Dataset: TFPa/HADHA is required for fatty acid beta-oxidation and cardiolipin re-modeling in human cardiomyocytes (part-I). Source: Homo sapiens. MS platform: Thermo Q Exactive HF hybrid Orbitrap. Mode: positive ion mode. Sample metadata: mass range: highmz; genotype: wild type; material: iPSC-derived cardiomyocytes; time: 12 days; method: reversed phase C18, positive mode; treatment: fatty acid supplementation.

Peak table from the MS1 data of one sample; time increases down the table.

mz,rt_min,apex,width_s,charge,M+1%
1935.8957,4.94,4.6e5,4,-,-
1895.4028,4.94,4.6e5,3,2,138
1894.9168,4.94,4.5e5,3,1,139
1950.8838,4.94,4.3e5,6,-,-
1546.1008,4.95,4.7e6,3,1,98
1501.1069,4.95,6.6e5,4,-,-
1555.0924,4.95,5.2e5,6,-,-
1944.4080,4.95,4.6e5,5,-,-
1542.1459,4.96,6.6e7,3,1,89
1498.0852,4.96,7.1e6,3,1,95
1564.1298,4.96,3.1e6,3,1,107
1594.1765,4.96,3.0e6,7,-,-
1448.1049,4.96,1.0e6,2,1,94
1551.6187,4.96,9.2e5,3,2,103
1554.1148,4.96,6.9e5,5,-,-
1540.6264,4.96,6.6e5,5,-,-
1579.0696,4.96,5.7e5,6,-,-
1533.1054,4.97,8.2e5,4,1,53
1277.7700,4.97,7.1e5,3,1,78
1523.0816,4.97,5.3e5,5,-,-
1528.0412,4.99,1.2e6,5,1,114
1568.1632,5.00,5.1e7,4,1,96
1524.1012,5.00,1.2e7,4,1,97
1618.1819,5.00,2.4e6,4,1,104
1480.0361,5.00,2.3e6,3,1,89
1569.3986,5.00,4.7e5,3,1,47
1590.1450,5.02,2.9e6,3,1,101
1546.0720,5.02,2.7e6,4,-,-
1504.1312,5.02,2.3e6,3,1,93
1559.1276,5.02,1.0e6,3,1,90
1581.0986,5.02,9.4e5,3,-,-
1522.0884,5.02,7.1e5,13,-,-
1572.0993,5.03,2.8e6,6,1,109
1506.0496,5.03,2.5e6,2,1,103
1673.1604,5.03,1.1e6,2,1,82
1575.1235,5.03,1.1e6,4,1,92
1629.0965,5.03,9.5e5,2,1,100
1595.0685,5.03,7.2e5,4,-,-
1478.1217,5.03,7.0e5,5,1,77
1695.1438,5.03,6.6e5,2,1,103
1578.0487,5.03,5.3e5,3,-,-
1476.1396,5.03,5.0e5,2,1,74
1474.0945,5.03,4.9e5,6,1,93
1599.1153,5.03,4.8e5,4,-,-
1551.1245,5.03,8.5e6,2,-,-
1677.0982,5.03,6.1e5,3,1,82
1655.1123,5.04,1.2e6,4,1,98
1558.0836,5.04,4.5e5,2,-,-
1554.0571,5.05,2.1e6,4,-,-
1550.1484,5.07,5.1e7,3,1,97
1524.1351,5.07,6.2e6,3,1,91
1482.0650,5.07,4.2e6,3,1,88
1574.1288,5.07,2.9e6,6,-,-
1555.0714,5.07,2.8e6,5,-,-
1575.1529,5.07,2.2e6,3,-,-
1548.1304,5.07,8.4e5,3,1,98
1504.0362,5.07,5.6e5,3,1,100
1946.8719,5.07,5.3e5,2,1,67
1550.3753,5.07,4.6e5,3,1,93
1532.3142,5.07,4.6e5,2,1,99
1557.0758,5.07,4.5e5,3,-,-
1530.1503,5.08,1.1e6,3,1,98
1514.0570,5.08,7.9e5,2,-,-
1568.1626,5.10,1.6e7,4,1,96
1500.1028,5.10,2.9e6,4,1,91
1590.1468,5.10,9.1e5,3,1,82
1516.1035,5.10,6.6e5,2,-,-
1522.0839,5.10,5.0e5,3,1,104
1581.1006,5.11,2.1e6,3,1,54
1558.1587,5.11,8.9e6,3,1,96
1598.1371,5.11,2.3e6,3,1,96
1530.0622,5.11,9.4e5,3,1,94
1604.0916,5.11,7.1e5,3,1,79
1620.1007,5.11,4.8e5,3,1,88
1562.0769,5.12,5.1e5,3,1,103
1576.1680,5.13,1.2e7,3,1,98
1628.1103,5.13,3.8e6,3,1,99
1606.1361,5.13,2.2e6,4,1,100
1595.1832,5.13,2.0e6,7,1,47
1527.1278,5.13,1.8e6,3,1,47
1652.1084,5.13,1.4e6,3,1,87
1508.1087,5.13,1.3e6,3,1,99
1209.7824,5.13,1.1e6,3,1,66
1235.7980,5.13,6.9e5,3,1,79
1540.1029,5.13,5.2e5,4,1,94
1650.0912,5.13,4.3e5,4,1,131
1584.1729,5.14,9.4e6,3,1,104
1602.1850,5.14,4.2e6,3,1,98
1556.0895,5.14,3.4e6,3,1,96
1485.0678,5.14,1.0e6,3,1,54
1588.1727,5.14,8.4e5,4,1,65
1624.1599,5.14,6.2e5,4,-,-
1620.2036,5.16,5.1e5,3,1,104
1560.1732,5.17,1.3e7,3,1,96
1579.1869,5.17,5.4e6,8,-,-
1534.1457,5.17,5.3e6,4,1,97
1554.1775,5.17,2.6e6,5,-,-
1582.1462,5.17,1.4e6,3,1,95
1532.1137,5.17,9.5e5,4,-,-
1536.1733,5.19,1.6e7,4,1,92
1510.1550,5.19,7.6e6,3,1,94
1484.1382,5.19,9.4e5,3,1,101
1528.1603,5.19,8.9e5,3,-,-
1562.1868,5.21,1.3e7,3,1,96
1587.1933,5.21,2.2e6,4,-,-
1261.8144,5.21,1.4e6,4,1,75
1514.1725,5.21,6.9e5,5,-,-
1522.1725,5.21,5.1e5,2,-,-
1683.1810,5.21,4.5e5,3,1,102
1499.1901,5.22,4.9e6,3,1,90
1473.1710,5.22,1.2e6,3,1,88
1523.1915,5.22,9.3e5,3,1,88
1548.1904,5.22,5.2e5,2,1,62
1525.2047,5.23,1.0e7,3,1,91
1588.2029,5.23,7.0e6,2,1,94
1604.1986,5.24,7.5e6,3,1,102
1462.2048,5.24,5.2e6,3,1,90
1492.1110,5.24,2.6e6,4,1,95
1580.1884,5.24,2.4e6,7,1,36
1515.1837,5.24,2.1e6,4,1,71
1477.1060,5.24,1.7e6,2,1,94
1613.0982,5.24,1.6e6,3,1,100
1639.1164,5.24,9.5e5,3,1,85
1518.1354,5.25,9.9e6,6,1,95
1541.1992,5.25,8.6e6,4,1,91
1556.0940,5.25,9.6e5,4,1,112
1538.0782,5.25,9.1e5,6,1,126
1490.0630,5.25,7.3e5,4,1,82
1522.1452,5.25,6.2e5,4,-,-
1496.1138,5.25,5.7e5,3,-,-
1448.0488,5.27,9.4e7,3,1,94
1534.1207,5.27,3.4e7,3,1,97
1455.1258,5.27,2.0e7,3,1,91
1620.1931,5.27,8.7e6,3,1,100
1508.1043,5.27,7.6e6,3,1,91
1594.1780,5.27,3.9e6,4,1,99
1555.1861,5.27,2.2e6,3,1,35
1470.0275,5.27,2.2e6,3,1,90
1466.0619,5.27,1.6e6,3,1,94
1494.1209,5.27,1.3e6,4,-,-
1476.1914,5.27,6.7e5,4,1,38
1517.1026,5.27,5.9e5,6,-,-
1821.7949,5.27,5.5e5,2,-,-
1448.2604,5.27,5.4e5,2,1,95
1465.1677,5.28,6.8e6,3,1,93
1544.1619,5.29,3.0e7,3,1,95
1480.0660,5.29,1.5e6,3,1,76
1502.1563,5.29,1.4e6,3,1,147
1458.0900,5.30,6.6e7,3,1,90
1474.0623,5.30,2.8e7,3,1,91
1564.0934,5.30,9.2e6,3,1,102
1478.1569,5.30,4.6e6,3,1,95
1560.1363,5.30,4.1e6,4,1,97
1515.1582,5.30,9.0e5,2,1,63
1497.0456,5.30,5.5e5,2,1,42
1468.1321,5.31,2.3e8,3,1,93
1574.1350,5.31,6.1e6,3,1,95
1680.1413,5.31,1.2e6,4,1,84
1526.1476,5.31,1.1e6,2,-,-
1589.0966,5.31,5.1e5,2,-,-
1468.3450,5.32,1.9e6,4,1,97
1468.4104,5.32,7.7e5,3,-,-
1484.3213,5.32,7.7e5,3,-,-
1484.1046,5.32,8.2e7,4,1,94
1590.1090,5.32,8.6e6,4,1,104
1506.0808,5.32,2.4e6,4,1,109
1490.1143,5.32,1.6e6,3,1,70
1573.1898,5.32,1.4e6,4,-,-
1599.1319,5.32,5.6e5,2,-,-
1870.8633,5.32,4.7e5,3,-,-
1500.0776,5.33,3.5e7,4,1,93
1615.1141,5.33,1.3e6,4,1,105
1522.0592,5.33,5.5e5,2,1,114
1870.3641,5.33,4.5e5,2,-,-
1586.1523,5.34,1.7e6,4,1,93
1494.1469,5.35,1.4e8,3,1,91
1528.1663,5.35,4.5e6,3,1,95
1451.0659,5.35,1.6e6,3,1,44
1526.0843,5.35,1.2e6,2,1,79
1516.1317,5.35,1.2e6,2,1,77
1434.0866,5.35,9.7e5,3,1,90
1494.3697,5.35,8.4e5,2,-,-
1510.1209,5.36,8.1e7,3,1,96
1596.1928,5.36,4.4e6,3,1,103
1532.0977,5.36,2.1e6,2,1,120
1491.1896,5.36,5.9e5,2,-,-
1935.9279,5.36,5.7e5,2,-,-
1625.1561,5.37,7.6e5,3,1,102
1906.9167,5.37,6.1e5,2,-,-
1460.1041,5.37,7.9e6,4,1,98
1522.9382,5.37,8.0e5,4,-,-
1922.4266,5.37,5.6e5,3,2,123
1520.7350,5.37,4.7e5,4,-,-
1542.6422,5.37,4.5e5,3,-,-
1604.1653,5.37,4.4e5,4,-,-
1520.1638,5.38,7.2e8,4,1,93
1542.1435,5.38,4.9e6,4,1,89
1519.9326,5.38,4.5e6,4,1,92
1520.3957,5.38,4.4e6,5,1,82
1522.3478,5.38,1.4e6,5,-,-
